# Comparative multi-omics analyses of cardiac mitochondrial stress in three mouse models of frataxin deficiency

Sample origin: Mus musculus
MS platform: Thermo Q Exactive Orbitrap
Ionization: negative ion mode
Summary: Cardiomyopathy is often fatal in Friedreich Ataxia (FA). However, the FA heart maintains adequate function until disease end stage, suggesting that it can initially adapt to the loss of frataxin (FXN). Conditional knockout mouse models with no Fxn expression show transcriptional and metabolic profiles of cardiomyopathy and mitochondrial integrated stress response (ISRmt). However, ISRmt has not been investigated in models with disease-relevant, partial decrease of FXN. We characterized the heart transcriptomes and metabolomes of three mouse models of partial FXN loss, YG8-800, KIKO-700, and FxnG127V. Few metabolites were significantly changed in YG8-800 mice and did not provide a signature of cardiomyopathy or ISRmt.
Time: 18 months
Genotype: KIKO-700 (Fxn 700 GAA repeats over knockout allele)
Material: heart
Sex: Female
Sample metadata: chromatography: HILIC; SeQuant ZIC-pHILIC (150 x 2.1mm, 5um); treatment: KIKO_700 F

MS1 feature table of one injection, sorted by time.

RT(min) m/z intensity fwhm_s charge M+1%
10.80 343.091 4.3e4 5 - -
10.80 291.044 3.8e4 12 - -
10.80 201.077 3.0e4 7 - -
10.80 321.049 2.9e4 5 - -
10.80 185.012 2.9e4 7 - -
10.80 216.036 2.8e4 9 - -
10.80 123.045 2.2e4 10 - -
10.82 215.033 1.0e5 13 - -
10.82 132.043 8.4e4 12 - -
10.82 183.963 6.8e4 16 - -
10.82 112.015 6.6e4 24 - -
10.82 258.065 6.6e4 11 - -
10.82 226.012 6.5e4 20 - -
10.82 122.976 6.2e4 17 - -
10.82 220.082 4.6e4 10 - -
10.82 183.006 4.6e4 18 - -
10.82 250.093 4.4e4 11 - -
10.82 216.994 4.3e4 17 - -
10.82 142.014 4.0e4 29 - -
10.82 235.953 3.4e4 12 - -
10.82 128.010 3.2e4 22 - -
10.82 305.064 3.0e4 20 - -
10.82 184.986 2.9e4 17 - -
10.82 172.001 2.9e4 13 - -
10.82 207.014 2.8e4 21 - -
10.82 347.075 2.8e4 6 - -
10.82 300.085 2.7e4 7 - -
10.82 178.072 2.6e4 7 - -
10.84 275.054 1.3e5 13 - -
10.84 809.096 9.5e4 11 - -
10.84 88.988 7.8e4 18 - -
10.84 73.570 7.1e4 10 - -
10.84 208.986 7.1e4 18 - -
10.84 423.050 5.3e4 10 - -
10.84 162.041 4.9e4 16 - -
10.84 256.050 4.5e4 12 - -
10.84 188.093 4.2e4 17 - -
10.84 217.030 3.7e4 10 - -
10.84 189.005 3.6e4 10 - -
10.84 73.569 3.3e4 10 - -
10.84 118.969 3.2e4 21 - -
10.84 259.016 2.9e4 7 - -
10.84 243.098 2.8e4 11 - -
10.84 150.042 2.8e4 24 - -
10.84 134.036 2.5e4 17 - -
10.84 195.041 2.3e4 20 - -
10.84 118.041 2.2e4 12 - -
10.84 108.020 2.0e4 16 - -
10.86 300.039 1.3e5 21 - -
10.86 169.020 1.0e5 12 - -
10.86 662.602 1.0e5 10 - -
10.86 264.109 7.2e4 12 - -
10.86 425.049 4.5e4 9 - -
10.86 277.051 3.9e4 15 - -
10.86 330.060 3.8e4 10 - -
10.86 116.046 3.5e4 9 - -
10.86 151.026 2.6e4 28 - -
10.86 168.005 2.1e4 18 - -
10.88 229.083 1.2e5 15 - -
10.88 95.025 1.2e5 16 - -
10.88 211.001 1.2e5 12 - -
10.88 170.997 7.9e4 21 - -
10.88 132.868 7.5e4 16 - -
10.88 993.654 6.9e4 9 2 92
10.88 116.972 6.9e4 23 - -
10.88 168.836 5.1e4 15 - -
10.88 71.014 4.6e4 26 - -
10.88 77.567 4.2e4 7 - -
10.88 130.014 4.2e4 21 - -
10.88 179.020 4.1e4 22 - -
10.88 104.043 3.6e4 50 - -
10.88 136.033 3.5e4 17 - -
10.88 100.961 3.4e4 23 - -
10.88 169.098 3.3e4 18 - -
10.88 160.025 3.2e4 24 - -
10.88 115.023 2.9e4 15 - -
10.88 91.004 2.8e4 11 - -
10.88 131.006 2.8e4 9 - -
10.88 268.901 2.5e4 6 - -
10.88 110.001 2.3e4 18 - -
10.90 132.954 1.4e5 13 - -
10.90 156.043 1.1e5 12 - -
10.90 94.990 1.1e5 21 - -
10.90 286.912 9.8e4 10 - -
10.90 348.087 7.2e4 12 - -
10.90 350.114 7.1e4 12 - -
10.90 172.958 6.0e4 10 - -
10.90 138.031 5.9e4 30 - -
10.90 134.865 5.8e4 13 - -
10.90 306.048 5.1e4 22 - -
10.90 152.936 5.1e4 12 - -
10.90 204.015 4.6e4 18 - -
10.90 212.928 4.3e4 10 - -
10.90 154.869 4.3e4 11 - -
10.90 154.934 4.3e4 11 - -
10.90 288.909 3.9e4 9 - -
10.90 221.066 3.9e4 53 - -
10.90 132.946 3.8e4 12 - -
10.90 158.040 3.7e4 11 - -
10.90 196.986 2.8e4 20 - -
10.90 228.009 2.7e4 16 - -
10.90 180.041 2.3e4 21 - -
10.92 252.884 1.3e5 10 - -
10.92 94.925 1.2e5 13 - -
10.92 214.996 1.2e5 21 - -
10.92 161.057 1.1e5 12 - -
10.92 152.996 9.9e4 35 - -
10.92 231.098 8.7e4 17 - -
10.92 211.931 7.5e4 11 - -
10.92 152.872 6.9e4 12 - -
10.92 176.056 6.8e4 17 - -
10.92 127.999 6.6e4 10 - -
10.92 170.833 6.6e4 17 - -
10.92 339.063 5.2e4 7 - -
10.92 362.103 4.8e4 11 - -
10.92 96.987 4.5e4 24 - -
10.92 147.041 4.1e4 7 - -
10.92 125.001 3.8e4 12 - -
10.92 146.867 3.8e4 6 - -
10.92 75.022 3.7e4 15 - -
10.92 155.010 3.3e4 18 - -
10.92 174.947 3.2e4 12 - -
10.92 138.982 2.9e4 22 - -
10.92 208.082 2.5e4 12 - -
10.92 181.062 2.4e4 21 - -
10.92 302.066 2.4e4 13 - -
10.94 254.882 1.3e5 10 - -
10.94 148.061 1.0e5 13 - -
10.94 321.130 9.7e4 9 - -
10.94 192.958 7.5e4 20 - -
10.94 246.057 6.1e4 13 - -
10.94 140.072 5.5e4 28 - -
10.94 168.914 5.2e4 16 - -
10.94 372.118 4.3e4 7 - -
10.94 404.104 4.1e4 16 - -
10.94 170.911 4.0e4 11 - -
10.94 172.830 3.8e4 13 - -
10.94 357.141 3.6e4 10 - -
10.94 144.870 3.4e4 7 - -
10.94 877.155 3.3e4 5 - -
10.94 121.040 3.3e4 22 - -
10.94 144.006 3.0e4 26 - -
10.94 304.061 2.6e4 9 - -
10.94 209.067 2.3e4 12 - -
10.97 237.124 1.0e5 17 - -
10.97 140.012 6.5e4 6 - -
10.97 174.041 6.5e4 22 - -
10.97 272.007 4.6e4 5 - -
10.97 273.101 4.5e4 13 - -
10.97 143.046 3.8e4 22 - -
10.97 299.103 3.5e4 5 - -
10.97 216.088 3.3e4 32 - -
10.97 113.061 2.9e4 18 - -
10.97 137.940 2.8e4 18 - -
10.97 194.955 2.6e4 11 - -
10.97 239.140 2.4e4 11 - -
10.99 212.062 1.2e5 6 - -
10.99 421.035 1.1e5 10 - -
10.99 423.033 1.1e5 10 - -
10.99 72.009 8.9e4 15 - -
10.99 176.981 4.6e4 22 - -
10.99 154.026 4.1e4 26 - -
10.99 137.892 3.9e4 20 - -
10.99 190.036 3.7e4 21 - -
10.99 189.077 3.5e4 17 - -
10.99 162.077 3.1e4 7 - -
10.99 154.993 3.0e4 22 - -
10.99 332.058 3.0e4 9 - -
11.01 561.111 1.4e5 7 - -
11.01 254.015 1.2e5 6 - -
11.01 256.012 1.1e5 7 - -
11.01 130.023 8.5e4 27 - -
11.01 686.098 6.7e4 7 - -
11.01 135.945 6.3e4 20 - -
11.01 302.055 4.8e4 23 - -
11.01 198.008 4.1e4 18 - -
11.01 266.088 3.5e4 7 - -
11.01 502.010 3.3e4 6 - -
11.01 214.012 3.2e4 16 - -
11.01 232.046 2.8e4 13 - -
11.03 409.051 7.6e4 12 - -
11.03 688.172 7.2e4 17 - -
11.03 281.027 3.9e4 8 - -
11.03 73.905 3.8e4 5 - -
11.03 289.050 3.3e4 7 - -
11.03 199.170 3.2e4 9 - -
11.03 299.037 2.9e4 16 - -
11.03 200.056 2.8e4 11 - -
11.05 156.030 1.4e5 23 - -
11.05 444.033 1.2e5 16 - -
11.05 753.085 8.9e4 8 1 33
11.05 78.957 6.4e4 17 - -
11.05 127.999 5.5e4 8 - -
11.05 512.103 3.9e4 5 - -
11.05 144.038 3.4e4 7 - -
11.05 436.051 3.3e4 6 - -
11.05 116.983 3.0e4 35 - -
11.05 193.035 2.7e4 11 - -
11.05 88.012 2.4e4 11 - -
11.05 89.047 1.9e4 28 - -
